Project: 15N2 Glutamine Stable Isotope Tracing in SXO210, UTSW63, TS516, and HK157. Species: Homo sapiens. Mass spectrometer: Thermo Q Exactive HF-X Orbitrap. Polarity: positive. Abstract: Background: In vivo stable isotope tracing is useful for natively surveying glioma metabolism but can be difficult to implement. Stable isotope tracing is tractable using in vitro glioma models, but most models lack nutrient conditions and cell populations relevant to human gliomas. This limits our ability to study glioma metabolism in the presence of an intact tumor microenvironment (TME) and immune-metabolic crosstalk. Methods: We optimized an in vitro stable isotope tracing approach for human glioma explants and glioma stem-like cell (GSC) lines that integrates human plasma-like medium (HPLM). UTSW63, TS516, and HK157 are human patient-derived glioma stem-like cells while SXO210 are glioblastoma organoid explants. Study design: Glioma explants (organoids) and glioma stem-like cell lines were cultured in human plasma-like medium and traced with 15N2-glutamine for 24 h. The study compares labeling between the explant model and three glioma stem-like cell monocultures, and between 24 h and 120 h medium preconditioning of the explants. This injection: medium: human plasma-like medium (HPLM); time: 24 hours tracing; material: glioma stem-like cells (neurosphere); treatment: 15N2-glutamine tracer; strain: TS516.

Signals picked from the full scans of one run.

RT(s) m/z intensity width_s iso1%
332 170.133 7.9e4 23 -
332 107.049 7.7e4 8 -
332 241.997 7.1e4 8 -
332 170.087 5.3e4 18 -
332 167.083 5.2e4 6 -
332 185.147 4.0e4 8 -
332 144.080 4.0e4 5 -
332 292.052 3.5e4 5 -
332 146.018 2.8e4 8 -
333 118.065 1.2e5 6 -
333 106.086 5.9e4 25 -
333 149.059 5.8e4 7 -
333 385.152 5.2e4 23 -
333 93.070 2.6e4 21 -
333 250.042 2.4e4 8 -
334 222.083 4.3e4 7 -
334 121.077 3.9e4 8 -
335 170.170 6.0e4 28 -
335 170.124 5.9e4 9 -
335 102.034 4.4e4 9 -
335 138.066 3.4e4 14 -
336 143.117 2.0e5 19 -
336 456.124 7.4e4 10 -
336 144.101 5.8e4 8 -
336 478.105 3.1e4 5 -
338 74.097 2.4e5 9 -
338 269.087 1.3e5 8 -
338 112.095 6.5e4 17 -
338 300.858 5.2e4 13 -
338 322.831 3.9e4 16 -
338 144.065 3.3e4 7 -
338 178.035 3.2e4 23 -
339 128.143 2.9e5 15 11
339 153.063 1.5e5 9 -
339 224.850 1.5e5 10 -
339 226.104 1.1e5 8 -
339 192.039 9.5e4 5 -
339 168.945 7.3e4 13 -
339 169.037 7.0e4 26 -
339 300.861 6.8e4 8 -
339 178.873 5.5e4 16 -
339 145.049 5.5e4 12 -
339 93.021 4.7e4 6 -
339 242.078 4.6e4 8 -
339 316.079 4.6e4 16 -
339 177.062 4.2e4 5 -
339 109.101 3.8e4 10 -
339 80.307 2.6e4 9 -
340 115.123 2.5e5 15 -
340 176.065 1.9e5 6 -
340 177.134 1.9e5 6 -
340 312.067 1.6e5 8 -
340 266.865 1.2e5 35 -
340 192.110 7.5e4 14 -
340 170.124 7.0e4 9 -
340 350.023 6.8e4 8 -
340 329.024 6.4e4 8 -
340 109.076 5.4e4 9 -
340 334.049 4.9e4 6 -
340 313.051 4.8e4 13 -
340 269.896 4.5e4 14 -
340 481.209 3.5e4 12 -
340 77.581 3.3e4 12 -
340 465.142 3.0e4 30 -
340 72.476 2.9e4 12 -
341 328.040 1.3e5 9 -
341 184.919 1.3e5 37 -
341 117.102 9.8e4 15 -
341 119.083 7.0e4 9 -
341 135.030 3.7e4 13 -
341 372.100 3.4e4 9 -
342 264.081 1.8e5 9 -
342 202.107 1.2e5 7 -
342 258.073 1.1e5 6 -
342 171.125 6.6e4 15 -
342 170.087 6.2e4 13 -
342 98.918 4.9e4 7 -
342 296.028 4.0e4 5 -
342 114.893 3.5e4 22 -
343 280.054 1.3e5 7 -
343 170.134 6.3e4 6 -
343 306.857 4.7e4 35 -
343 131.162 3.9e4 6 -
343 74.084 3.3e4 9 -
344 80.954 4.2e4 42 -
344 139.111 4.0e4 11 -
344 266.922 4.0e4 15 -
344 242.961 2.4e4 9 -
346 245.094 5.7e4 7 -
346 170.133 5.4e4 15 -
346 234.917 4.9e4 19 -
346 260.905 3.7e4 6 -
346 245.935 3.1e4 20 -
346 332.894 2.7e4 4 -
346 356.855 2.6e4 6 -
347 176.875 1.7e5 27 -
347 162.899 1.5e5 36 -
347 250.891 1.0e5 33 -
347 200.893 1.0e5 39 -
347 169.133 4.2e4 67 -
347 290.883 4.2e4 8 -
347 267.076 4.0e4 6 -
347 170.088 3.7e4 7 -
347 372.829 3.3e4 7 -
347 90.074 2.4e4 28 -
347 212.175 2.1e4 9 -
348 167.048 1.2e5 25 -
348 351.842 4.7e4 11 -
348 86.097 3.5e4 7 -
348 94.065 2.4e4 13 -
349 170.171 3.3e4 9 -
349 164.091 3.1e4 9 -
349 213.159 2.6e4 28 -
349 304.298 2.4e4 11 -
349 320.872 2.3e4 7 -
350 101.107 8.6e4 26 -
350 163.933 7.6e4 14 -
350 269.098 3.3e4 15 -
352 104.107 1.3e5 35 -
352 179.906 4.3e4 16 -
352 354.874 3.6e4 14 -
352 265.955 3.6e4 18 -
352 345.883 2.2e4 14 -
352 187.057 2.1e4 6 -
353 349.860 5.3e4 7 -
353 319.053 5.0e4 9 -
353 240.865 4.9e4 7 -
353 225.029 4.1e4 7 -
353 415.832 4.0e4 6 -
353 148.993 4.0e4 7 -
353 118.068 3.7e4 15 -
353 125.938 3.4e4 11 -
353 274.946 2.9e4 7 -
353 206.066 2.5e4 18 -
353 504.982 2.4e4 6 -
353 273.973 2.3e4 22 -
353 346.829 2.2e4 8 -
353 158.173 2.1e4 13 -
354 208.917 2.3e5 8 -
354 293.894 2.0e5 6 -
354 309.868 1.6e5 7 -
354 224.891 1.2e5 7 -
354 394.846 1.1e5 6 -
354 277.921 8.1e4 7 -
354 325.842 6.5e4 7 -
354 184.002 6.2e4 12 -
354 410.819 6.1e4 6 -
354 205.943 4.5e4 18 -
354 333.887 4.4e4 7 -
354 420.004 4.1e4 11 -
354 314.881 3.7e4 8 -
354 138.066 3.4e4 29 -
354 311.867 3.1e4 6 -
354 282.850 3.0e4 7 -
354 351.853 2.9e4 6 -
354 370.847 2.6e4 11 -
354 383.801 2.2e4 6 -
355 192.944 1.1e5 8 -
355 378.872 1.0e5 6 -
355 248.910 7.2e4 12 -
355 479.822 5.8e4 6 -
355 141.912 5.6e4 11 -
355 495.796 4.9e4 5 -
355 330.855 4.4e4 11 -
355 362.898 4.1e4 6 -
355 168.025 3.6e4 8 -
355 306.894 2.5e4 8 -
355 367.827 2.4e4 7 -
355 142.086 2.3e4 7 -
356 264.884 6.4e4 9 -
356 139.097 6.0e4 14 -
356 335.027 3.8e4 9 -
356 290.920 3.5e4 8 -
356 232.936 3.3e4 8 -
356 404.030 2.9e4 8 -
356 266.876 2.5e4 11 -
356 761.586 2.2e4 25 -
357 153.063 1.7e5 18 -
357 189.969 4.0e4 16 -
357 229.962 2.6e4 12 -
357 253.923 2.5e4 19 -
360 163.074 2.2e4 13 -
361 129.065 2.6e4 27 -
361 144.895 2.2e4 16 -
361 139.017 2.2e4 21 -
362 247.003 1.0e5 9 -
362 93.021 3.3e4 7 -
362 249.001 2.8e4 11 -
362 224.087 2.7e4 16 -
362 105.995 2.6e4 43 -
362 163.053 2.4e4 12 -
363 113.047 8.0e4 9 -
363 224.850 5.5e4 14 -
363 348.077 5.1e4 6 -
363 288.056 3.9e4 6 -
363 318.946 3.1e4 6 -
363 370.058 2.9e4 6 -
364 136.940 1.9e5 67 -
364 304.029 3.8e4 7 -
364 267.071 3.4e4 9 -
364 331.063 3.3e4 11 -
364 218.002 3.2e4 9 -
364 386.032 2.2e4 5 -
364 111.039 2.1e4 32 -
366 146.059 1.0e5 12 -
366 159.091 5.5e4 9 -
366 153.053 5.3e4 9 -
366 211.994 5.1e4 8 -
366 287.016 3.1e4 11 -
366 233.975 2.7e4 7 -
367 249.060 2.6e5 11 17
367 265.034 1.8e5 11 -
367 196.020 7.2e4 9 -
367 144.080 5.3e4 8 -
367 132.080 3.8e4 9 -
367 208.117 3.4e4 25 -
367 170.059 3.2e4 9 -
367 191.009 2.9e4 9 -
367 347.036 2.9e4 9 -
368 195.011 6.0e4 6 -
368 281.008 4.7e4 12 -
368 102.055 4.2e4 18 -
368 252.015 3.5e4 6 -
368 144.065 2.5e4 26 -
368 226.179 2.1e4 37 -
369 135.002 2.8e5 7 -
369 104.052 6.7e4 7 -
369 210.109 5.0e4 8 -
369 172.958 3.9e4 8 -
369 292.991 3.5e4 9 -
369 216.993 3.1e4 7 -
369 206.066 2.7e4 22 -
369 209.995 2.5e4 5 -
370 133.031 2.8e5 7 -
370 114.055 1.1e5 10 -
370 150.976 7.8e4 7 -
370 194.022 5.7e4 7 -
370 277.014 5.2e4 6 -
370 217.005 3.9e4 6 -
370 144.930 3.6e4 9 -
370 266.037 2.8e4 11 -
370 161.164 2.3e4 30 -
370 131.117 2.2e4 35 -
371 151.055 6.5e4 9 -
371 320.872 3.0e4 23 -
371 465.144 2.9e4 26 -
371 89.079 2.8e4 29 -
373 153.063 1.7e5 21 -
373 118.119 1.2e5 7 -
373 118.132 4.8e4 11 -
373 196.003 2.1e4 41 -
374 200.893 1.4e5 30 -
374 106.086 5.1e4 11 -
374 242.961 4.6e4 43 -
374 124.039 4.4e4 8 -
374 260.905 4.4e4 28 -
374 185.164 3.0e4 19 -
374 268.863 2.9e4 26 -
374 245.936 2.4e4 19 -
375 176.875 1.9e5 26 -
375 322.831 5.3e4 15 -
375 316.079 5.2e4 23 -
375 356.854 4.4e4 19 -
375 244.931 3.5e4 8 -
375 178.035 2.3e4 23 -
376 120.966 1.8e5 67 -
376 162.899 1.5e5 33 -
376 140.985 3.9e4 19 -
376 388.802 3.8e4 16 -
376 223.080 3.5e4 20 -
376 341.017 2.3e4 8 -
377 90.091 1.3e5 91 -
377 168.945 8.2e4 29 -
377 186.995 7.9e4 35 -
377 162.129 6.4e4 12 -
377 348.867 5.8e4 16 -
377 201.071 5.2e4 49 -
377 102.034 4.9e4 14 -
377 180.978 4.5e4 7 -
377 332.893 4.4e4 12 -
377 282.896 3.6e4 16 -
377 384.917 3.4e4 18 -
377 302.915 3.2e4 22 -
377 364.841 2.9e4 20 -
377 412.820 2.7e4 15 -
377 161.133 2.5e4 12 -
377 126.055 2.4e4 40 -
377 368.941 2.4e4 13 -
377 335.867 2.1e4 14 -
378 344.979 7.6e4 26 -
378 266.922 5.8e4 16 -
378 84.081 5.3e4 9 -
378 119.119 3.8e4 13 -
378 302.973 3.5e4 12 -
378 278.950 2.7e4 6 -
378 220.970 2.7e4 13 -
378 116.107 2.6e4 18 -
380 79.989 2.3e5 78 -
380 250.891 1.5e5 22 -
380 266.865 1.4e5 20 -
380 202.969 9.9e4 22 -
380 133.133 4.8e4 7 -
380 144.924 3.5e4 7 -
380 360.956 3.5e4 20 -
380 274.909 3.2e4 20 -
380 324.906 2.4e4 12 -
380 404.776 2.2e4 14 -
381 353.115 1.8e5 9 24
381 290.883 7.9e4 15 -
381 130.086 7.9e4 9 -
381 329.006 5.7e4 15 -
381 372.828 5.1e4 18 -
381 309.125 3.8e4 9 -
381 294.928 3.2e4 25 -
381 304.898 3.1e4 19 -
381 202.891 2.3e4 26 -
382 156.113 9.2e4 56 -
382 306.857 7.7e4 29 -
382 146.018 4.0e4 12 -
382 375.097 3.2e4 9 -
382 216.867 3.1e4 26 -
383 247.003 1.5e5 18 -
383 432.084 2.7e4 33 -
383 308.849 2.6e4 21 -
384 158.012 1.4e5 40 -
384 206.027 6.6e4 14 -
384 162.076 2.6e4 13 -
384 190.071 2.4e4 28 -
384 107.085 2.3e4 12 -
384 165.090 2.2e4 14 -
385 73.076 7.2e4 12 -
385 163.053 6.7e4 12 -
385 177.987 6.6e4 6 -
385 199.000 2.4e4 22 -
387 284.098 2.2e5 10 -
387 162.013 1.3e5 9 -
388 328.061 9.2e4 10 -
388 220.042 6.1e4 8 -
388 237.115 5.0e4 15 -
388 98.919 3.8e4 25 -
388 138.938 3.0e4 29 -
388 205.943 2.6e4 35 -
389 71.068 1.0e5 9 -
389 224.849 9.5e4 19 -
389 323.051 8.1e4 6 -
389 142.035 6.4e4 22 -
389 337.938 6.2e4 6 -
389 258.010 6.1e4 8 -
389 344.035 5.8e4 10 -
389 231.974 5.5e4 8 -
389 277.046 5.2e4 8 -
389 102.034 5.0e4 16 -
389 228.231 3.9e4 13 -
389 235.079 3.5e4 26 -
389 318.023 3.0e4 7 -
389 115.094 3.0e4 13 -
389 218.942 2.8e4 47 -
389 149.044 2.2e4 12 -
390 176.008 3.1e5 7 -
390 269.017 2.2e5 8 -
390 73.078 1.6e5 8 -
390 154.026 1.4e5 6 -
390 216.000 1.4e5 9 -
390 161.031 1.2e5 7 -
390 191.982 1.2e5 7 -
390 200.026 1.1e5 9 -
390 214.038 1.1e5 7 -
390 70.066 9.5e4 8 -
390 162.049 9.1e4 7 -
390 252.170 7.0e4 6 -
390 198.061 6.8e4 7 -
390 98.060 5.7e4 8 -
390 96.927 5.1e4 28 -
390 113.071 5.1e4 9 -
390 85.076 3.8e4 36 -
390 236.017 3.7e4 6 -
390 260.985 3.6e4 7 -
390 115.086 3.3e4 12 -
390 177.005 3.1e4 7 -
390 353.045 3.0e4 5 -
390 216.997 2.8e4 6 -
390 337.071 2.4e4 7 -
390 121.101 2.3e4 12 -
390 224.062 2.2e4 19 -
391 71.063 1.7e5 7 -
391 94.045 9.3e4 60 -
391 297.079 8.8e4 7 -
391 131.129 7.5e4 22 -
391 242.037 5.8e4 7 -
391 114.893 5.5e4 7 -
391 138.053 5.4e4 9 -
391 239.087 5.4e4 8 -
391 178.873 5.0e4 34 -
391 255.064 3.9e4 7 -
391 77.626 3.4e4 9 -
391 115.743 3.3e4 7 -
391 189.073 3.0e4 15 -
391 224.127 2.9e4 18 -
391 77.581 2.7e4 7 -
392 116.076 1.5e5 8 -
